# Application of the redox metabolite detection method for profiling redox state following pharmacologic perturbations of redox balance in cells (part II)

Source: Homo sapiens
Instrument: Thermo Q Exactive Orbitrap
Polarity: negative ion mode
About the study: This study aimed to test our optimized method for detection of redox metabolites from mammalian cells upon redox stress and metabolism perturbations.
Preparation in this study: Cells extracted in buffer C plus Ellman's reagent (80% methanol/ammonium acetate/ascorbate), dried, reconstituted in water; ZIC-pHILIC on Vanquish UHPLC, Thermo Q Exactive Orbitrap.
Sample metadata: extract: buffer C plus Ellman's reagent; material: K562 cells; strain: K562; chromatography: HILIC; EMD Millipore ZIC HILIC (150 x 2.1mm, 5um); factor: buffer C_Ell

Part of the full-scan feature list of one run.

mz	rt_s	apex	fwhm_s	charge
262.989	268	2.4e6	26	-
257.939	268	2.0e6	15	-
398.956	270	5.7e6	26	-
261.980	271	2.7e7	47	-
140.982	271	2.2e7	23	-
394.987	271	1.3e7	24	-
155.000	271	9.3e6	45	-
217.987	271	8.0e6	42	-
185.969	271	3.4e6	21	-
258.008	271	3.2e6	8	-
258.090	271	2.9e6	18	-
233.977	271	2.3e6	19	-
258.548	271	1.1e6	8	-
307.989	273	3.5e7	50	1
242.982	273	2.0e7	47	-
257.963	273	1.1e7	39	-
394.931	273	8.3e6	25	-
135.986	273	6.6e6	51	-
171.015	273	5.6e6	49	-
198.002	273	4.8e6	23	-
232.993	273	4.7e6	33	-
106.996	273	3.7e6	15	-
134.007	273	3.5e6	47	-
277.995	273	3.0e6	11	-
395.016	273	2.4e6	11	-
112.987	273	2.1e6	23	-
257.982	275	3.8e9	48	1
138.986	275	4.7e8	51	1
197.987	275	1.3e8	51	1
169.992	275	1.2e8	53	1
153.997	275	1.2e8	53	-
275.980	275	7.6e7	48	-
273.977	275	7.1e7	47	1
122.991	275	6.4e7	13	1
303.975	275	5.4e7	47	-
308.982	275	2.7e7	45	-
213.992	275	2.0e7	47	-
107.991	275	1.4e7	74	-
233.982	275	1.2e7	42	-
244.973	275	8.5e6	47	-
215.995	275	7.9e6	49	-
245.982	275	6.1e6	40	-
201.002	275	4.7e6	53	-
168.984	275	4.0e6	45	-
286.972	275	2.4e6	6	-
260.970	275	2.1e6	14	-
78.906	275	1.9e6	51	-
306.986	276	2.9e8	50	-
350.976	276	7.2e7	47	1
394.966	277	2.9e9	52	-
229.987	277	3.6e8	48	1
152.989	277	2.7e8	55	-
110.991	277	5.6e7	51	1
260.992	277	2.4e7	41	-
138.020	277	2.1e7	51	-
199.010	277	2.0e7	49	-
205.987	277	1.7e7	47	1
154.985	277	1.2e7	32	-
155.993	277	5.8e6	40	-
214.987	277	5.4e6	21	-
98.743	277	4.9e6	51	-
197.481	277	4.5e6	11	-
94.996	277	4.0e6	19	-
201.021	277	3.9e6	47	-
174.984	277	3.6e6	19	-
257.955	277	3.5e6	11	-
257.935	277	3.1e6	6	-
301.012	277	2.5e6	15	-
261.533	278	1.9e6	51	-
790.942	279	3.9e8	40	1
396.961	279	2.4e8	52	1
257.970	279	2.0e7	44	-
394.939	279	1.8e7	48	-
394.944	279	1.6e7	38	-
124.994	279	1.3e7	74	-
87.885	279	1.3e7	40	-
276.988	279	1.2e7	23	-
87.883	279	9.9e6	40	-
203.995	279	8.4e6	49	-
305.971	279	6.4e6	38	-
321.985	279	4.6e6	23	-
87.997	279	4.2e6	11	-
309.985	279	4.2e6	23	-
139.985	279	4.1e6	40	-
226.009	279	3.4e6	9	-
241.974	279	3.3e6	6	-
202.987	279	3.0e6	28	-
395.008	279	3.0e6	11	-
228.008	279	2.4e6	14	-
88.105	279	2.0e6	25	-
261.525	280	1.6e6	47	-
395.969	281	4.5e8	52	-
196.979	281	4.0e7	53	-
200.018	281	3.0e7	49	-
258.000	281	1.1e7	45	-
304.978	281	9.1e6	38	1
171.988	281	7.5e6	38	-
151.981	281	6.7e6	45	-
256.974	281	4.5e6	5	-
212.018	281	3.2e6	8	-
138.992	281	3.0e6	13	-
159.985	281	2.7e6	15	-
153.989	281	2.2e6	11	-
352.982	281	2.0e6	8	-
259.963	281	1.2e6	11	-
257.996	282	2.7e7	48	-
394.993	282	1.9e7	51	1
218.104	283	2.1e7	15	-
162.002	283	5.7e6	51	-
257.959	283	5.6e6	14	-
232.986	283	5.4e6	11	-
201.992	283	5.2e6	17	-
228.979	283	4.0e6	5	-
164.989	283	3.1e6	11	-
259.970	283	3.0e6	17	-
306.967	283	2.6e6	6	-
189.992	283	1.9e6	6	-
231.995	283	1.8e6	4	-
258.996	283	1.6e6	6	-
234.985	283	1.1e6	6	-
277.995	284	1.4e6	12	-
395.172	284	1.3e6	11	-
229.016	285	2.9e6	9	-
261.990	285	2.3e6	12	-
395.016	285	2.3e6	8	-
258.026	285	2.2e6	5	-
262.983	285	2.1e6	38	-
106.996	285	1.7e6	36	-
506.948	285	1.5e6	6	-
228.127	286	7.1e6	11	1
395.049	286	1.1e6	8	-
164.072	287	3.7e7	13	1
307.113	287	1.4e7	9	1
167.005	287	2.0e6	21	-
426.937	287	1.6e6	20	-
394.753	287	1.5e6	5	-
229.135	287	1.4e6	15	-
228.979	290	1.2e6	4	-
181.992	292	1.2e6	17	-
335.017	293	1.5e6	14	-
812.924	294	3.1e6	32	1
561.992	296	2.0e6	8	-
166.018	296	1.6e6	11	-
181.051	298	2.3e6	15	-
167.035	300	2.6e6	15	-
228.013	304	6.5e7	24	1
272.003	304	3.0e7	25	1
198.015	304	1.7e7	28	1
170.020	304	1.8e6	21	-
126.986	304	1.5e6	28	-
269.039	309	4.0e6	22	1
319.004	309	1.6e6	24	1
362.994	311	8.2e7	29	1
275.013	311	7.3e7	29	1
758.971	311	1.7e7	30	1
245.015	312	7.1e6	30	1
217.021	315	1.9e6	30	1
89.024	317	1.3e7	6	-
726.997	319	8.9e6	23	1
130.087	322	1.2e8	15	1
137.105	324	1.5e6	15	-
91.022	324	1.1e6	64	-
129.019	328	1.9e6	26	-
89.021	328	1.8e6	9	-
94.981	330	1.6e6	73	-
90.028	332	1.0e7	28	1
187.042	332	7.8e6	24	-
186.046	332	1.9e6	26	-
396.971	332	1.6e6	21	-
91.029	334	2.0e6	28	-
89.022	339	1.5e6	11	-
89.024	341	3.0e8	21	-
166.055	341	1.2e6	66	-
89.027	345	3.5e6	15	-
89.028	345	1.4e6	11	-
89.024	347	2.2e8	11	-
130.087	347	7.4e7	17	1
128.035	349	1.9e6	41	-
137.105	349	1.1e6	17	-
89.025	356	7.5e7	15	-
347.026	367	1.2e6	15	1
203.083	369	9.6e6	19	1
129.019	369	8.1e6	35	-
148.044	369	6.6e6	17	1
142.999	369	2.9e6	20	-
111.009	369	1.3e6	37	-
190.036	369	1.1e6	28	1
99.009	369	1.0e6	32	1
147.030	371	1.8e6	22	-
233.031	371	1.2e6	26	-
89.025	373	8.6e6	7	-
254.016	378	8.2e6	19	1
236.005	378	1.8e6	17	1
217.083	382	1.2e6	11	-
320.063	384	1.0e7	6	1
302.052	384	7.0e6	6	1
142.999	384	3.7e6	9	-
279.060	384	3.6e6	8	1
257.078	385	1.9e6	5	-
386.974	385	1.8e6	9	1
128.035	386	4.8e8	9	1
364.992	386	1.7e8	7	1
153.997	386	7.2e6	11	1
173.009	386	6.9e6	11	1
752.977	386	3.8e6	9	1
321.001	386	3.5e6	7	1
730.993	386	2.5e6	9	-
165.997	386	2.1e6	11	-
150.002	386	1.9e6	11	-
129.032	386	1.7e6	9	-
150.017	386	1.5e6	13	-
651.092	386	1.2e6	8	1
120.999	386	1.1e6	11	-
274.000	387	2.2e7	8	1
230.010	388	6.2e6	8	1
123.999	388	3.3e6	11	-
241.021	388	2.5e6	8	1
197.031	388	1.7e6	9	1
167.005	388	1.7e6	11	1
152.989	388	1.1e6	13	-
254.016	393	6.6e6	9	1
146.046	393	2.8e6	11	1
236.005	393	1.6e6	10	1
189.041	399	1.8e6	13	1
166.055	401	1.1e6	11	-
126.905	404	2.5e6	11	-
320.063	404	1.6e6	21	-
243.062	404	1.2e6	14	1
302.052	404	1.1e6	21	1
94.981	406	1.5e6	35	-
166.055	408	1.1e6	9	-
75.009	412	1.2e6	13	-
142.999	414	1.0e6	15	-
116.072	417	2.1e7	13	1
166.054	417	1.0e6	9	-
151.026	421	4.4e6	13	1
94.981	425	1.6e6	22	-
129.019	428	1.0e7	78	1
91.022	428	1.0e6	13	-
333.019	430	2.8e6	15	1
289.029	430	1.0e6	15	1
142.999	432	1.2e6	17	-
242.028	432	1.1e6	15	1
166.055	432	1.1e6	39	1
114.056	436	4.0e7	15	1
115.059	436	2.2e6	15	1
121.030	436	1.6e6	17	-
347.026	436	1.1e6	51	1
89.024	438	2.3e6	9	-
142.999	440	1.7e6	41	-
173.009	443	2.8e6	61	-
348.964	443	1.4e6	15	-
202.049	443	1.2e6	19	-
261.062	444	2.5e6	16	-
151.061	445	2.8e6	13	1
180.067	447	2.8e7	15	1
383.123	447	2.4e6	11	1
190.094	447	1.0e6	13	-
89.024	449	1.7e6	9	-
121.030	449	1.5e6	15	-
94.981	449	1.5e6	28	-
105.019	451	7.8e6	13	1
128.035	451	1.2e6	35	-
89.024	466	2.4e6	11	-
403.557	472	1.0e6	14	2
89.025	473	2.8e6	22	-
190.036	473	1.9e6	35	1
113.025	473	1.2e6	9	1
367.106	474	3.0e6	13	1
165.020	475	8.3e6	37	1
121.030	475	2.9e6	33	1
71.014	475	1.7e6	20	1
94.981	475	1.6e6	11	-
130.015	475	1.4e6	26	1
179.056	475	1.3e6	20	1
226.997	475	1.0e6	20	1
323.080	476	1.7e6	12	1
327.057	479	3.2e6	13	1
287.052	479	1.3e6	15	1
167.021	486	6.9e6	15	1
355.053	488	3.1e6	15	1
331.054	488	2.2e6	8	1
94.981	488	1.6e6	28	-
359.049	488	1.1e6	10	1
163.025	493	3.1e7	15	1
103.004	493	7.7e6	15	1
307.048	493	2.3e6	10	1
353.090	493	1.2e6	12	1
245.043	494	1.2e6	12	1
135.030	495	4.5e7	13	1
181.072	495	1.1e7	15	1
325.095	495	1.9e6	12	1
279.053	497	4.2e6	10	1
278.057	497	1.2e6	9	1
316.991	499	7.7e7	15	1
197.987	499	6.1e7	17	1
153.997	499	8.9e6	17	1
106.996	499	2.4e6	11	1
320.998	499	1.5e6	13	1
184.961	499	1.3e6	13	-
634.992	500	6.8e6	13	1
656.974	500	2.3e6	15	1
185.969	501	2.1e6	17	1
229.959	501	1.4e6	14	1
270.946	503	2.3e6	12	1
338.973	503	1.8e6	19	1
98.967	505	2.4e6	9	-
111.009	508	3.9e6	11	-
189.004	508	1.5e6	26	-
145.014	510	1.5e8	11	1
142.999	510	1.0e7	11	1
115.004	510	4.3e6	11	1
217.048	510	3.2e6	17	1
175.025	510	2.3e6	19	1
180.991	510	1.5e6	15	-
226.997	512	9.1e7	16	-
228.994	512	3.1e7	16	1
173.009	512	1.2e7	19	1
99.009	512	8.1e6	15	1
208.986	512	6.8e6	19	1
190.036	512	6.0e6	13	1
112.988	512	2.3e6	15	-
290.088	512	1.7e6	9	1
128.035	512	1.7e6	13	-
92.928	512	1.4e6	15	-
275.054	512	1.3e6	10	1
161.009	512	1.1e6	52	-
228.009	512	1.0e6	18	-
129.019	514	1.4e7	47	1
96.970	514	8.0e6	19	1
87.009	514	3.0e6	17	-
117.019	514	2.2e6	22	-
215.033	516	1.3e8	13	1
228.000	516	6.6e6	16	1
226.013	516	3.3e6	18	-
85.030	516	2.1e6	30	-
367.106	518	3.6e6	29	1
118.051	521	9.1e6	13	1
308.099	521	3.0e6	13	1
366.110	521	1.1e6	19	-
292.073	523	6.3e6	12	1
154.062	525	1.3e7	21	-
88.040	525	6.4e6	6	-
242.080	525	5.8e6	14	1
288.120	526	1.0e6	10	-
171.007	527	1.7e7	13	1
318.096	527	1.3e7	12	1
256.096	527	4.0e6	12	1
197.022	527	3.2e6	13	1
130.062	529	8.1e6	13	1
387.166	529	5.6e6	10	1
310.126	529	3.8e6	13	1
121.030	529	3.8e6	17	-
328.117	529	1.6e6	12	1
141.980	529	1.0e6	6	-
130.051	531	2.4e7	13	1
195.051	531	8.9e6	13	1
128.035	531	2.8e6	30	-
310.115	531	2.6e6	12	1
165.041	533	2.9e7	13	1
89.024	533	6.1e6	15	-
353.090	533	2.8e6	12	1
168.013	533	1.9e6	15	-
295.043	539	2.6e6	13	1
139.985	540	3.8e7	15	1
89.024	540	7.8e6	13	1
71.014	540	5.8e6	28	1
179.056	540	4.4e6	26	1
101.024	540	4.0e6	28	1
87.009	540	3.8e6	13	1
94.981	540	1.5e6	107	-
143.035	540	1.4e6	28	-
353.054	541	1.3e6	13	-
147.030	542	1.0e7	43	1
113.024	542	5.3e6	26	1
168.043	542	3.2e6	13	1
206.031	542	2.4e6	45	-
348.107	542	2.4e6	8	1
85.030	542	2.0e6	17	-
346.057	542	1.9e6	11	1
161.046	542	1.6e6	28	1
119.035	542	1.6e6	30	1
472.064	543	1.8e6	12	1
331.072	544	4.9e7	15	1
383.048	544	1.1e6	19	1
272.089	545	3.4e6	17	-
191.020	546	1.4e7	54	1
325.126	546	5.3e6	8	1
319.079	546	1.7e6	6	1
337.089	546	1.4e6	6	1
313.113	546	1.1e6	7	1
662.105	547	6.9e6	11	1
165.020	548	1.2e7	39	1
540.054	548	4.7e6	11	1
121.030	548	4.3e6	13	1
167.044	548	1.1e6	11	-
145.062	551	1.3e8	13	1
195.051	551	3.2e7	13	1
127.051	551	8.7e6	13	1
128.035	551	5.7e6	11	1
